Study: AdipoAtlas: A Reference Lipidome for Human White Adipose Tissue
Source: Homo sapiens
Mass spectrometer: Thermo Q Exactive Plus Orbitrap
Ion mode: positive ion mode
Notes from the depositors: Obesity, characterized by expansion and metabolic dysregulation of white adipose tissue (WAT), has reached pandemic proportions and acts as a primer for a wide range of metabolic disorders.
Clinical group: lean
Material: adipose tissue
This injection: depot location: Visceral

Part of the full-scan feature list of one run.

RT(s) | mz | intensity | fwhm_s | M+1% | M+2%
3 | 157.975 | 1.1e7 | 2 | - | -
3 | 259.147 | 9.4e6 | 2 | 11 | 4
3 | 236.071 | 4.5e6 | 3 | 11 | 4
5 | 158.027 | 4.5e6 | 10 | - | -
6 | 157.975 | 1.7e7 | 5 | 4 | 2
6 | 158.972 | 7.3e6 | 26 | 5 | 1
9 | 157.975 | 1.7e7 | 3 | - | -
11 | 159.970 | 7.1e6 | 28 | - | -
11 | 158.012 | 5.1e6 | 25 | - | -
11 | 175.985 | 4.9e6 | 28 | - | -
15 | 199.001 | 3.4e7 | 31 | - | -
15 | 200.996 | 1.3e7 | 27 | - | -
15 | 199.999 | 9.7e6 | 26 | 6 | -
16 | 198.185 | 5.8e6 | 49 | - | -
26 | 181.028 | 4.1e6 | 15 | 7 | -
29 | 229.010 | 1.1e7 | 6 | 9 | 9
29 | 529.230 | 4.0e6 | 6 | 30 | 18
34 | 900.802 | 5.0e6 | 4 | 73 | -
35 | 610.541 | 1.3e7 | 3 | 44 | -
35 | 612.557 | 1.2e7 | 3 | 40 | 7
35 | 874.786 | 1.0e7 | 4 | 65 | -
35 | 876.802 | 9.8e6 | 4 | 62 | 19
35 | 680.480 | 8.7e6 | 4 | 47 | 11
35 | 638.572 | 8.1e6 | 3 | 49 | -
35 | 636.556 | 7.3e6 | 3 | 42 | -
35 | 848.771 | 6.6e6 | 4 | 60 | -
35 | 415.357 | 6.1e6 | 4 | 26 | -
35 | 902.818 | 5.7e6 | 4 | 56 | 23
35 | 641.582 | 5.4e6 | 3 | 41 | -
35 | 872.770 | 4.8e6 | 4 | 49 | -
35 | 577.519 | 4.0e6 | 3 | 44 | -
35 | 846.755 | 3.9e6 | 4 | 59 | -
35 | 446.399 | 5.4e8 | 3 | 32 | 5
35 | 429.373 | 4.5e8 | 3 | 41 | 3
35 | 663.454 | 2.0e7 | 3 | 44 | 9
35 | 419.352 | 1.2e7 | 3 | 33 | -
35 | 420.332 | 1.2e7 | 3 | 20 | -
35 | 530.457 | 1.1e7 | 3 | 47 | -
35 | 165.091 | 8.9e6 | 4 | 14 | -
35 | 427.357 | 8.7e6 | 3 | 21 | 31
35 | 444.384 | 7.9e6 | 3 | 28 | -
35 | 428.389 | 7.5e6 | 3 | 36 | -
35 | 401.342 | 7.2e6 | 3 | 30 | -
35 | 391.284 | 5.2e6 | 4 | 24 | -
35 | 518.457 | 4.3e6 | 3 | - | -
35 | 1108.846 | 4.2e6 | 2 | 64 | 29
36 | 583.408 | 1.6e7 | 4 | 37 | 5
36 | 557.393 | 6.7e6 | 4 | 32 | -
37 | 205.080 | 6.5e7 | 6 | 12 | 5
37 | 382.368 | 6.4e7 | 3 | 26 | 2
37 | 279.159 | 6.1e7 | 7 | 19 | 1
37 | 234.185 | 5.6e7 | 3 | 16 | -
37 | 431.384 | 3.1e7 | 3 | 11 | 3
37 | 267.172 | 2.9e7 | 7 | - | -
37 | 428.410 | 2.2e7 | 3 | 25 | -
37 | 444.405 | 2.0e7 | 3 | - | -
37 | 205.086 | 1.8e7 | 8 | 13 | -
37 | 484.473 | 1.6e7 | 3 | 31 | -
37 | 482.457 | 1.1e7 | 3 | - | -
37 | 294.207 | 7.2e6 | 8 | 17 | -
37 | 211.109 | 6.6e6 | 7 | - | -
37 | 464.446 | 5.5e6 | 3 | 33 | -
37 | 165.048 | 3.8e6 | 8 | - | -
39 | 181.029 | 4.2e6 | 6 | - | -
41 | 369.352 | 2.2e7 | 7 | 27 | 4
42 | 430.379 | 1.1e8 | 2 | 24 | 4
42 | 415.212 | 4.0e7 | 5 | 23 | 4
42 | 432.238 | 3.8e7 | 5 | 27 | 4
42 | 612.307 | 3.1e7 | 2 | 34 | 7
42 | 445.368 | 2.2e7 | 5 | 24 | -
42 | 487.324 | 2.1e7 | 2 | 24 | -
42 | 294.228 | 1.8e7 | 7 | - | -
42 | 277.201 | 1.7e7 | 7 | 17 | -
42 | 663.454 | 1.4e7 | 5 | 51 | -
42 | 171.138 | 1.4e7 | 7 | 10 | -
42 | 531.351 | 1.4e7 | 2 | - | -
42 | 860.604 | 1.3e7 | 2 | 55 | 14
42 | 443.298 | 1.3e7 | 2 | 20 | -
42 | 394.316 | 1.3e7 | 5 | 22 | -
42 | 593.414 | 1.1e7 | 2 | 38 | -
42 | 592.406 | 1.1e7 | 2 | - | -
42 | 448.406 | 1.1e7 | 2 | - | -
42 | 526.395 | 1.0e7 | 2 | 24 | -
42 | 876.802 | 1.0e7 | 4 | 65 | -
42 | 530.457 | 9.7e6 | 3 | 40 | -
42 | 874.786 | 8.6e6 | 4 | 66 | -
42 | 515.356 | 8.5e6 | 2 | 29 | -
42 | 680.480 | 8.4e6 | 2 | 46 | -
42 | 485.359 | 7.4e6 | 2 | 34 | -
42 | 556.530 | 7.1e6 | 3 | 35 | -
42 | 466.374 | 7.0e6 | 2 | - | -
42 | 471.329 | 6.9e6 | 2 | - | -
42 | 460.269 | 6.9e6 | 2 | 26 | -
42 | 644.510 | 6.4e6 | 4 | 41 | -
42 | 848.771 | 6.4e6 | 4 | 55 | -
42 | 459.329 | 6.3e6 | 2 | - | -
42 | 518.457 | 6.3e6 | 2 | 25 | -
42 | 348.211 | 6.2e6 | 2 | - | -
42 | 473.265 | 5.9e6 | 2 | - | -
42 | 468.390 | 5.8e6 | 2 | - | -
42 | 482.405 | 5.8e6 | 2 | - | -
42 | 350.290 | 5.7e6 | 5 | - | -
42 | 902.818 | 5.7e6 | 4 | 70 | -
42 | 199.999 | 5.5e6 | 6 | - | -
42 | 428.389 | 5.4e6 | 2 | - | -
42 | 510.400 | 5.2e6 | 4 | 32 | -
42 | 286.144 | 5.0e6 | 7 | - | -
42 | 599.390 | 5.0e6 | 3 | 36 | -
42 | 568.428 | 4.8e6 | 4 | 43 | 74
42 | 422.348 | 4.8e6 | 2 | - | -
42 | 336.311 | 4.6e6 | 5 | - | -
42 | 462.394 | 4.5e6 | 2 | 31 | -
42 | 299.183 | 4.5e6 | 5 | - | -
42 | 299.121 | 4.4e6 | 5 | - | -
42 | 538.520 | 4.2e6 | 2 | - | -
42 | 516.442 | 4.2e6 | 2 | - | -
42 | 227.200 | 4.1e6 | 5 | - | -
42 | 900.802 | 4.1e6 | 4 | 64 | -
42 | 350.327 | 4.0e6 | 5 | - | -
42 | 521.336 | 4.0e6 | 3 | - | -
42 | 554.427 | 3.9e6 | 2 | - | -
42 | 346.223 | 3.8e6 | 2 | - | -
42 | 498.400 | 3.8e6 | 2 | - | -
45 | 235.181 | 6.7e7 | 4 | 15 | -
45 | 205.080 | 5.8e7 | 5 | - | -
45 | 224.186 | 2.4e7 | 4 | 11 | -
45 | 380.337 | 6.6e6 | 4 | 18 | -
45 | 366.322 | 6.2e6 | 4 | 26 | -
45 | 207.159 | 7.8e7 | 4 | 11 | 2
45 | 338.342 | 6.2e7 | 3 | 25 | 2
45 | 228.196 | 2.3e7 | 4 | 13 | -
45 | 316.212 | 2.3e7 | 4 | 16 | -
45 | 482.369 | 1.9e7 | 3 | 29 | -
45 | 444.405 | 1.8e7 | 4 | 28 | -
45 | 410.348 | 1.7e7 | 3 | 24 | -
45 | 428.410 | 1.5e7 | 4 | 31 | -
45 | 438.343 | 1.4e7 | 3 | 23 | -
45 | 424.363 | 1.2e7 | 3 | 19 | -
45 | 438.379 | 1.1e7 | 3 | 23 | -
45 | 431.385 | 1.1e7 | 4 | - | -
45 | 223.118 | 1.0e7 | 4 | 11 | -
45 | 484.473 | 1.0e7 | 4 | 32 | -
45 | 229.141 | 7.6e6 | 4 | 12 | -
45 | 482.457 | 7.0e6 | 4 | 32 | -
45 | 396.332 | 6.7e6 | 3 | 21 | -
45 | 271.063 | 6.1e6 | 4 | 17 | 26
45 | 394.353 | 5.5e6 | 4 | 21 | -
45 | 179.091 | 5.5e6 | 4 | - | -
45 | 556.530 | 5.1e6 | 4 | 38 | -
45 | 240.144 | 5.0e6 | 4 | - | -
45 | 285.079 | 4.5e6 | 4 | - | -
45 | 251.185 | 4.4e6 | 4 | 15 | -
45 | 179.064 | 4.4e6 | 4 | - | -
45 | 876.802 | 4.3e6 | 5 | 75 | 15
45 | 268.175 | 4.2e6 | 4 | - | -
45 | 370.188 | 4.0e6 | 4 | 22 | -
45 | 874.786 | 4.0e6 | 4 | 60 | -
45 | 385.346 | 3.8e6 | 12 | - | -
46 | 275.212 | 3.0e7 | 4 | 16 | -
46 | 312.202 | 1.6e7 | 5 | 14 | -
46 | 173.107 | 1.2e7 | 3 | 12 | -
46 | 510.401 | 6.4e6 | 3 | 27 | -
46 | 195.088 | 5.1e6 | 5 | - | -
46 | 312.290 | 7.3e7 | 4 | 21 | -
46 | 172.072 | 2.7e7 | 4 | 6 | -
46 | 454.374 | 2.2e7 | 4 | 28 | -
46 | 526.395 | 2.0e7 | 4 | 31 | -
46 | 531.351 | 1.8e7 | 2 | - | -
46 | 482.405 | 1.4e7 | 4 | 29 | -
46 | 468.390 | 1.3e7 | 4 | 25 | -
46 | 487.324 | 1.1e7 | 2 | 27 | -
46 | 298.274 | 1.1e7 | 5 | 20 | -
46 | 440.358 | 8.2e6 | 4 | 23 | -
46 | 459.329 | 8.0e6 | 2 | - | -
46 | 554.427 | 7.0e6 | 4 | 33 | -
46 | 487.361 | 6.3e6 | 2 | - | -
46 | 317.157 | 5.0e6 | 5 | - | -
46 | 473.345 | 4.7e6 | 2 | - | -
46 | 515.356 | 4.7e6 | 2 | - | -
46 | 562.326 | 3.9e6 | 4 | 31 | -
46 | 295.175 | 3.8e6 | 5 | - | -
46 | 606.352 | 3.8e6 | 6 | - | -
46 | 496.421 | 3.8e6 | 4 | 31 | -
47 | 369.352 | 8.8e6 | 3 | - | -
48 | 173.079 | 1.7e7 | 4 | - | -
48 | 361.183 | 5.7e6 | 2 | - | -
50 | 151.097 | 5.3e7 | 4 | 8 | 1
50 | 300.290 | 3.6e7 | 4 | 18 | 2
50 | 498.400 | 2.8e7 | 4 | 25 | 4
50 | 644.510 | 1.9e7 | 2 | 35 | 9
50 | 570.422 | 1.8e7 | 5 | 31 | 6
50 | 199.001 | 1.6e7 | 7 | - | -
50 | 165.091 | 1.5e7 | 3 | - | -
50 | 526.432 | 1.1e7 | 5 | 25 | -
50 | 512.416 | 1.1e7 | 6 | 28 | 5
50 | 356.228 | 1.0e7 | 4 | - | -
50 | 168.123 | 1.0e7 | 4 | 8 | -
50 | 570.458 | 8.7e6 | 3 | 29 | -
50 | 157.975 | 8.6e6 | 3 | - | -
50 | 556.442 | 8.4e6 | 3 | 34 | -
50 | 518.457 | 7.9e6 | 3 | 37 | -
50 | 484.385 | 7.8e6 | 4 | 33 | -
50 | 282.279 | 7.1e6 | 7 | - | -
50 | 642.479 | 6.2e6 | 3 | 32 | -
50 | 742.495 | 5.8e6 | 3 | 41 | -
50 | 598.453 | 5.7e6 | 6 | 29 | -
50 | 698.469 | 5.5e6 | 3 | 32 | -
50 | 209.138 | 4.9e6 | 7 | 11 | -
50 | 590.427 | 3.9e6 | 3 | 37 | -
51 | 614.448 | 1.5e7 | 3 | 31 | -
51 | 212.149 | 1.1e7 | 4 | - | -
51 | 200.997 | 6.7e6 | 8 | - | -
52 | 158.027 | 5.9e6 | 2 | - | -
53 | 195.123 | 1.8e8 | 2 | 9 | -
53 | 217.105 | 2.9e7 | 6 | - | -
53 | 542.427 | 2.2e7 | 2 | 30 | -
53 | 165.091 | 1.4e7 | 2 | 11 | -
53 | 658.473 | 1.4e7 | 6 | - | -
53 | 212.149 | 1.1e7 | 2 | 8 | -
53 | 288.290 | 1.0e7 | 16 | 18 | -
53 | 528.411 | 6.6e6 | 2 | 27 | -
53 | 600.468 | 6.3e6 | 6 | 32 | 9
53 | 742.494 | 6.0e6 | 6 | 43 | -
53 | 614.484 | 5.8e6 | 6 | 34 | 7
53 | 686.505 | 5.1e6 | 6 | 36 | -
53 | 240.181 | 4.1e6 | 2 | 13 | -
54 | 163.098 | 6.5e6 | 2 | - | -
55 | 372.223 | 1.6e7 | 7 | 17 | -
55 | 232.108 | 4.9e6 | 7 | 15 | -
56 | 586.453 | 1.7e7 | 7 | 32 | 6
56 | 591.408 | 4.5e6 | 2 | - | -
56 | 659.477 | 4.4e6 | 7 | - | -
57 | 786.521 | 6.1e6 | 6 | 45 | 11
57 | 572.437 | 5.2e6 | 5 | 29 | -
57 | 644.494 | 5.0e6 | 6 | 34 | -
57 | 730.531 | 4.7e6 | 6 | 36 | 11
57 | 358.187 | 1.6e7 | 7 | 18 | -
57 | 702.500 | 1.2e7 | 8 | 40 | 9
57 | 284.207 | 4.7e6 | 8 | 11 | -
58 | 239.149 | 1.6e8 | 10 | 11 | 1
58 | 256.176 | 6.8e7 | 10 | 10 | 1
58 | 261.131 | 2.3e7 | 10 | 11 | 1
58 | 630.479 | 1.4e7 | 8 | 37 | 7
58 | 348.211 | 7.7e6 | 8 | 21 | 4
62 | 416.249 | 1.0e7 | 8 | 19 | -
62 | 830.547 | 5.8e6 | 11 | 44 | 11
62 | 198.185 | 5.2e6 | 25 | - | -
62 | 424.291 | 3.9e6 | 10 | 11 | -
62 | 674.506 | 1.1e7 | 7 | 39 | 10
62 | 746.527 | 1.1e7 | 7 | 38 | 10
62 | 570.548 | 9.3e6 | 6 | 38 | 8
63 | 163.098 | 4.1e6 | 2 | - | -
63 | 446.806 | 4.3e6 | 11 | 32 | -
64 | 157.975 | 8.9e6 | 20 | - | -
64 | 759.588 | 5.8e6 | 7 | 38 | 10
66 | 246.124 | 1.1e7 | 11 | 14 | -
66 | 446.304 | 9.7e6 | 10 | - | -
66 | 460.276 | 5.9e6 | 6 | 20 | -
66 | 184.108 | 4.3e6 | 11 | - | -
66 | 300.202 | 1.3e8 | 8 | 12 | 1
66 | 283.175 | 5.9e7 | 8 | 12 | 1
66 | 305.157 | 1.4e7 | 8 | 13 | -
67 | 718.532 | 6.2e6 | 9 | 40 | 9
67 | 790.553 | 5.8e6 | 8 | 41 | 11
69 | 163.098 | 5.8e6 | 3 | 10 | -
70 | 202.180 | 6.8e7 | 7 | 11 | -
70 | 384.223 | 8.0e6 | 20 | - | -
70 | 807.566 | 4.4e6 | 13 | - | -
72 | 806.563 | 1.0e7 | 13 | - | -
72 | 468.317 | 1.1e7 | 12 | 47 | -
72 | 311.186 | 8.9e6 | 3 | 19 | -
74 | 163.098 | 3.8e6 | 3 | - | -
75 | 344.228 | 1.1e8 | 10 | 15 | 1
75 | 428.250 | 1.2e7 | 20 | 19 | 3
75 | 327.202 | 1.2e7 | 10 | 15 | -
75 | 157.975 | 9.3e6 | 3 | - | -
75 | 426.306 | 7.7e6 | 8 | 44 | -
75 | 269.088 | 4.9e6 | 6 | 13 | -
75 | 390.296 | 4.2e6 | 8 | 43 | -
79 | 244.191 | 1.9e7 | 5 | 12 | -
79 | 256.208 | 1.5e7 | 9 | 13 | -
79 | 472.276 | 1.5e7 | 21 | 23 | -
79 | 226.180 | 1.5e7 | 5 | 12 | -
79 | 490.330 | 8.6e6 | 10 | 44 | -
79 | 349.184 | 2.0e7 | 2 | 13 | -
79 | 365.158 | 7.9e6 | 2 | 12 | -
79 | 762.558 | 6.2e6 | 2 | 40 | 12
79 | 834.579 | 5.3e6 | 2 | 42 | 13
79 | 477.231 | 5.1e6 | 2 | 27 | -
79 | 970.727 | 4.3e6 | 10 | - | -
81 | 157.975 | 9.4e6 | 5 | - | -
83 | 157.975 | 9.7e6 | 10 | - | -
83 | 448.320 | 7.3e6 | 12 | 46 | -
83 | 412.309 | 6.8e6 | 12 | 43 | -
83 | 198.186 | 5.3e6 | 38 | - | -
86 | 388.254 | 8.9e7 | 10 | 17 | 2
88 | 393.210 | 1.2e7 | 2 | 18 | 3
88 | 409.184 | 6.1e6 | 2 | 17 | -
88 | 153.114 | 4.6e6 | 4 | 6 | -
88 | 151.098 | 4.4e6 | 6 | 10 | -
90 | 163.098 | 6.7e6 | 2 | - | -
91 | 512.344 | 5.8e6 | 8 | 59 | -
93 | 409.184 | 5.6e6 | 2 | 14 | -
93 | 521.258 | 4.8e6 | 2 | 24 | -
95 | 470.333 | 5.1e6 | 11 | 18 | -
97 | 453.210 | 9.0e6 | 2 | 22 | -
97 | 521.258 | 7.4e6 | 2 | 26 | -
97 | 393.210 | 5.2e6 | 2 | - | -
97 | 565.284 | 4.5e6 | 3 | - | -
98 | 432.281 | 8.8e7 | 6 | 20 | 3
98 | 516.302 | 2.4e7 | 7 | 24 | 4
98 | 437.236 | 2.0e7 | 2 | 20 | -
98 | 200.997 | 1.0e7 | 44 | - | -
98 | 286.274 | 8.1e6 | 16 | - | -
98 | 434.322 | 5.8e6 | 11 | 12 | -
100 | 437.236 | 1.5e7 | 2 | - | -
100 | 453.210 | 7.9e6 | 2 | - | -
103 | 163.098 | 5.1e6 | 4 | - | -
104 | 437.236 | 2.1e7 | 2 | 20 | -
104 | 296.171 | 1.2e7 | 6 | 12 | -
104 | 565.284 | 1.1e7 | 2 | 27 | -
104 | 453.210 | 1.0e7 | 2 | 18 | -
104 | 181.029 | 8.4e6 | 6 | 6 | -
104 | 199.999 | 6.8e6 | 26 | - | -
104 | 492.346 | 4.7e6 | 7 | 14 | -
104 | 165.051 | 4.0e6 | 16 | - | -
106 | 199.002 | 2.8e7 | 44 | 6 | -
106 | 560.329 | 2.3e7 | 9 | 26 | 5
106 | 157.975 | 1.2e7 | 7 | 6 | 39
106 | 456.335 | 6.0e6 | 7 | 52 | -
106 | 158.013 | 5.9e6 | 8 | 4 | -
106 | 534.357 | 4.6e6 | 7 | 55 | -
106 | 158.973 | 3.8e6 | 15 | 5 | 7
106 | 340.197 | 3.8e6 | 5 | 16 | -
108 | 409.332 | 6.9e7 | 4 | 27 | 3
108 | 159.970 | 4.6e6 | 10 | - | -
110 | 163.098 | 4.3e6 | 3 | - | -
113 | 476.307 | 4.4e7 | 10 | 22 | 3
114 | 163.098 | 5.7e6 | 3 | - | -
114 | 151.098 | 4.5e6 | 4 | - | -
114 | 153.114 | 4.4e6 | 6 | 6 | -
117 | 481.263 | 1.2e7 | 2 | 25 | -
117 | 609.310 | 6.9e6 | 2 | 29 | -
117 | 497.237 | 5.7e6 | 2 | - | -
119 | 300.290 | 5.9e8 | 10 | 19 | 1
119 | 282.280 | 1.2e8 | 11 | 19 | 1
119 | 298.275 | 4.8e6 | 11 | 22 | -
119 | 159.970 | 4.1e6 | 3 | - | -
120 | 163.098 | 5.6e6 | 3 | 11 | -
121 | 286.274 | 5.6e7 | 9 | 17 | 2
121 | 268.264 | 1.3e7 | 8 | 19 | 1
124 | 202.180 | 7.3e7 | 5 | 0 | 1
124 | 520.334 | 6.0e7 | 4 | 23 | 4
124 | 604.355 | 3.2e7 | 6 | 28 | 6
124 | 525.289 | 1.7e7 | 2 | 26 | -
124 | 609.310 | 1.2e7 | 2 | 25 | 5
124 | 248.222 | 1.1e7 | 5 | 13 | -
124 | 200.997 | 8.6e6 | 8 | - | -
124 | 274.274 | 8.3e6 | 5 | 16 | -
124 | 203.184 | 8.1e6 | 5 | 5 | -
124 | 288.290 | 8.0e6 | 15 | - | -
124 | 541.263 | 7.7e6 | 2 | 24 | -
124 | 181.029 | 6.9e6 | 3 | - | -
124 | 251.135 | 4.4e6 | 9 | - | -
124 | 273.117 | 4.0e6 | 2 | - | -
125 | 158.013 | 4.2e6 | 4 | 5 | -
129 | 525.289 | 1.6e7 | 2 | 25 | 5
129 | 541.263 | 8.0e6 | 2 | 25 | -
129 | 609.310 | 6.1e6 | 2 | 25 | -
132 | 525.289 | 9.6e6 | 2 | 27 | -
132 | 541.263 | 5.1e6 | 2 | - | -
133 | 163.098 | 6.1e6 | 11 | - | -
133 | 151.098 | 4.0e6 | 3 | 10 | -
138 | 653.336 | 4.6e6 | 4 | 31 | 6
142 | 333.207 | 4.9e6 | 9 | 30 | -
145 | 564.360 | 6.3e7 | 4 | 26 | 5
145 | 648.381 | 2.3e7 | 5 | 31 | 6
145 | 569.315 | 1.8e7 | 2 | 26 | 5
145 | 585.289 | 8.7e6 | 2 | 26 | -
145 | 653.336 | 7.1e6 | 2 | 32 | 8
145 | 154.098 | 5.4e6 | 8 | 8 | -
147 | 569.315 | 6.4e6 | 3 | - | -
150 | 408.296 | 4.5e6 | 6 | 20 | 2
153 | 319.163 | 8.6e6 | 5 | 16 | -
153 | 246.207 | 7.1e6 | 4 | 14 | -
156 | 158.027 | 5.0e6 | 5 | - | -
156 | 613.341 | 4.9e6 | 2 | 30 | -
157 | 608.386 | 2.6e7 | 7 | 29 | 5
157 | 355.220 | 2.3e7 | 6 | 33 | -
157 | 346.707 | 7.2e6 | 7 | 31 | -
159 | 264.232 | 4.0e6 | 6 | 16 | -
162 | 692.407 | 1.0e7 | 9 | 36 | 8
162 | 613.341 | 8.5e6 | 2 | 30 | 5
162 | 697.362 | 7.6e6 | 2 | 37 | 9
162 | 629.315 | 4.0e6 | 2 | 30 | -
162 | 288.290 | 9.0e7 | 4 | 17 | 1
162 | 248.222 | 8.1e7 | 3 | 14 | 1
162 | 272.186 | 3.4e7 | 3 | 15 | 1
162 | 361.170 | 7.1e6 | 3 | 13 | -
162 | 219.175 | 4.4e6 | 5 | 17 | -
